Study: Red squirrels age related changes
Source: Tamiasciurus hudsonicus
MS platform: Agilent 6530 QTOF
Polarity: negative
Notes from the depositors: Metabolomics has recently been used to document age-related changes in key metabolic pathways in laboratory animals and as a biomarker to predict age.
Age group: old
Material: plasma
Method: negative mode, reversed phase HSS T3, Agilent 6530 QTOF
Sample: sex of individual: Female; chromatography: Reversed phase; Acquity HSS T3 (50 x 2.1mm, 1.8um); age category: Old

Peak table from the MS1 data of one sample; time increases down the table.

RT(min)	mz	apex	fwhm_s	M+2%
24.34	908.520	2.5e3	5	54
24.34	732.498	1.3e3	3	-
24.36	830.507	3.2e3	3	-
24.37	698.911	2.0e3	14	39
24.38	853.575	6.7e3	6	7
24.38	962.533	2.0e3	3	-
24.38	956.518	1.3e3	4	-
24.38	624.520	2.4e3	3	-
24.38	704.524	1.6e3	5	-
24.39	770.514	6.2e3	5	-
24.39	720.500	2.0e3	5	-
24.40	479.484	1.8e3	13	-
24.41	644.547	2.1e3	4	-
24.42	708.497	5.0e3	4	-
24.42	982.744	1.4e3	9	-
24.43	939.727	2.0e3	6	25
24.43	776.531	1.9e3	3	-
24.43	724.618	1.6e3	3	-
24.43	614.535	1.3e3	5	-
24.47	773.538	1.8e3	6	-
24.47	684.499	1.7e3	4	24
24.48	876.576	5.6e3	6	18
24.48	722.655	2.5e3	3	-
24.48	696.609	2.4e3	3	-
24.49	696.500	4.8e3	4	-
24.49	782.497	2.1e3	4	-
24.49	726.519	1.3e3	4	-
24.49	768.549	1.3e3	8	-
24.50	722.664	3.2e3	5	-
24.50	888.516	1.7e3	5	-
24.51	706.540	2.2e3	5	-
24.52	938.531	1.5e3	5	31
24.52	860.520	1.5e3	3	-
24.53	217.952	8.6e3	5	-
24.53	129.936	5.8e3	11	-
24.53	836.576	1.5e3	4	-
24.53	203.971	1.4e3	5	-
24.53	710.514	4.4e3	5	-
24.53	353.342	3.1e3	4	-
24.53	788.975	2.1e3	11	-
24.53	231.930	1.8e3	6	-
24.54	920.563	6.3e3	4	20
24.54	134.866	2.0e3	12	-
24.55	777.527	1.3e3	4	-
24.56	791.561	4.2e3	4	-
24.56	832.520	3.2e3	3	-
24.56	776.530	2.7e3	5	-
24.56	728.526	1.8e3	5	22
24.57	834.621	1.6e3	2	-
24.57	752.638	1.4e3	4	-
24.58	686.514	2.5e3	4	-
24.58	702.507	1.6e3	4	-
24.58	670.563	1.5e3	5	-
24.64	964.552	1.4e3	8	-
24.66	526.276	4.0e3	2	-
24.66	519.403	1.3e3	5	-
24.67	598.499	4.6e3	4	45
24.67	473.401	3.7e3	3	-
24.67	890.456	3.2e3	4	-
24.67	132.868	2.4e3	17	-
24.67	98.939	2.1e3	7	-
24.67	781.555	1.8e3	3	-
24.67	915.527	1.5e3	10	-
24.67	805.586	1.4e3	4	-
24.67	607.459	1.3e3	3	-
24.68	788.528	6.1e3	4	-
24.68	850.561	6.0e3	4	-
24.68	782.554	3.2e3	4	-
24.68	961.766	2.8e3	5	-
24.68	784.545	2.0e3	5	-
24.68	990.764	1.4e3	4	-
24.68	877.556	1.4e3	5	-
24.68	411.383	1.3e3	3	-
24.68	714.511	8.6e3	5	-
24.68	734.514	8.3e3	4	-
24.68	738.512	7.6e3	6	-
24.68	981.742	7.4e3	5	41
24.68	736.529	6.9e3	4	-
24.68	939.729	6.7e3	5	29
24.68	146.926	6.6e3	5	-
24.68	283.264	5.2e3	4	-
24.68	843.574	5.1e3	6	-
24.68	715.525	4.3e3	5	-
24.68	798.601	4.2e3	4	-
24.68	110.976	3.9e3	5	-
24.68	762.521	3.8e3	6	-
24.68	337.205	3.7e3	6	-
24.68	737.529	3.2e3	5	-
24.68	102.936	3.2e3	6	-
24.68	883.544	3.0e3	5	-
24.68	148.929	2.4e3	6	-
24.68	190.928	2.3e3	4	-
24.68	194.924	2.2e3	4	-
24.68	477.304	2.2e3	5	-
24.68	691.535	2.0e3	4	-
24.68	225.062	2.0e3	5	-
24.68	305.182	1.9e3	4	-
24.68	801.560	1.9e3	5	-
24.68	979.728	1.9e3	5	-
24.68	279.232	1.8e3	4	-
